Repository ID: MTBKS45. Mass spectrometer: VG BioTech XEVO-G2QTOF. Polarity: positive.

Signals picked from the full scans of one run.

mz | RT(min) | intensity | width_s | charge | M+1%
146.940 | 14.18 | 4.8e2 | 1 | - | -
159.964 | 14.18 | 3.7e2 | 1 | - | -
171.151 | 14.18 | 3.6e2 | 1 | - | -
161.971 | 14.18 | 3.4e2 | 2 | - | -
107.951 | 14.18 | 5.9e2 | 2 | - | -
139.964 | 14.19 | 3.8e2 | 3 | - | -
159.970 | 14.20 | 4.3e2 | 2 | - | -
182.984 | 14.21 | 4.3e2 | 1 | - | -
142.961 | 14.21 | 3.5e2 | 1 | - | -
159.966 | 14.22 | 4.4e2 | 1 | - | -
171.149 | 14.24 | 3.3e2 | 1 | - | -
142.961 | 14.24 | 3.9e2 | 1 | - | -
159.969 | 14.24 | 4.9e2 | 3 | - | -
146.938 | 14.25 | 4.0e2 | 4 | - | -
97.970 | 14.26 | 5.1e2 | 1 | - | -
136.953 | 14.28 | 3.4e2 | 1 | - | -
159.967 | 14.29 | 7.0e2 | 3 | - | -
145.951 | 14.30 | 4.1e2 | 1 | - | -
184.984 | 14.30 | 4.0e2 | 1 | - | -
161.970 | 14.30 | 4.1e2 | 1 | - | -
182.985 | 14.31 | 4.1e2 | 1 | - | -
136.954 | 14.31 | 3.8e2 | 1 | - | -
139.964 | 14.31 | 5.0e2 | 3 | - | -
159.963 | 14.34 | 3.7e2 | 1 | 1 | 18
142.963 | 14.34 | 4.0e2 | 2 | - | -
146.939 | 14.34 | 3.9e2 | 2 | - | -
159.968 | 14.35 | 5.5e2 | 3 | - | -
145.955 | 14.36 | 4.3e2 | 2 | - | -
159.972 | 14.36 | 4.1e2 | 1 | - | -
159.962 | 14.37 | 4.1e2 | 0 | - | -
136.952 | 14.37 | 3.7e2 | 1 | - | -
164.947 | 14.41 | 3.3e2 | 1 | - | -
145.954 | 14.42 | 3.3e2 | 1 | - | -
159.969 | 14.44 | 6.3e2 | 5 | - | -
182.985 | 14.47 | 4.2e2 | 4 | - | -
142.957 | 14.48 | 3.5e2 | 0 | - | -
241.885 | 14.49 | 3.3e2 | 1 | - | -
145.955 | 14.52 | 4.5e2 | 2 | - | -
139.966 | 14.53 | 3.8e2 | 2 | - | -
184.986 | 14.56 | 4.3e2 | 1 | - | -
146.937 | 14.57 | 3.5e2 | 1 | - | -
159.966 | 14.57 | 5.7e2 | 1 | - | -
241.887 | 14.57 | 3.7e2 | 1 | - | -
161.972 | 14.58 | 3.6e2 | 1 | - | -
182.963 | 14.60 | 4.0e2 | 1 | - | -
171.149 | 14.60 | 3.8e2 | 2 | - | -
142.962 | 14.60 | 6.3e2 | 3 | - | -
159.968 | 14.65 | 6.7e2 | 4 | - | -
156.967 | 14.65 | 3.9e2 | 2 | - | -
184.987 | 14.65 | 3.6e2 | 1 | - | -
182.986 | 14.66 | 4.3e2 | 8 | - | -
241.885 | 14.67 | 3.5e2 | 1 | - | -
107.951 | 14.68 | 4.5e2 | 1 | - | -
182.962 | 14.68 | 3.5e2 | 1 | - | -
117.936 | 14.69 | 7.9e2 | 5 | - | -
159.972 | 14.71 | 4.6e2 | 1 | - | -
130.957 | 14.72 | 3.7e2 | 1 | - | -
96.961 | 14.74 | 5.9e2 | 1 | - | -
145.955 | 14.75 | 5.0e2 | 1 | - | -
241.889 | 14.76 | 3.4e2 | 1 | - | -
159.970 | 14.76 | 7.3e2 | 1 | 1 | 17
142.958 | 14.76 | 3.5e2 | 2 | - | -
159.967 | 14.76 | 5.6e2 | 1 | - | -
107.952 | 14.77 | 3.4e2 | 2 | - | -
145.955 | 14.78 | 4.2e2 | 1 | - | -
182.963 | 14.78 | 3.8e2 | 1 | - | -
184.988 | 14.78 | 3.4e2 | 4 | - | -
145.956 | 14.80 | 4.3e2 | 1 | - | -
117.937 | 14.82 | 5.6e2 | 1 | - | -
184.986 | 14.82 | 3.7e2 | 2 | - | -
182.963 | 14.82 | 3.4e2 | 1 | - | -
156.967 | 14.82 | 3.3e2 | 1 | - | -
171.152 | 14.83 | 4.0e2 | 1 | - | -
182.964 | 14.84 | 3.5e2 | 1 | - | -
159.968 | 14.84 | 6.1e2 | 4 | - | -
159.965 | 14.86 | 4.6e2 | 1 | - | -
161.970 | 14.88 | 4.0e2 | 3 | - | -
145.955 | 14.88 | 4.5e2 | 3 | - | -
114.970 | 14.89 | 3.5e2 | 0 | - | -
156.966 | 14.90 | 3.7e2 | 1 | - | -
241.883 | 14.92 | 4.0e2 | 3 | - | -
182.963 | 14.93 | 3.6e2 | 4 | - | -
184.985 | 14.93 | 3.5e2 | 1 | - | -
182.986 | 14.95 | 5.1e2 | 3 | - | -
118.940 | 14.96 | 5.5e2 | 1 | - | -
145.955 | 14.96 | 4.2e2 | 1 | - | -
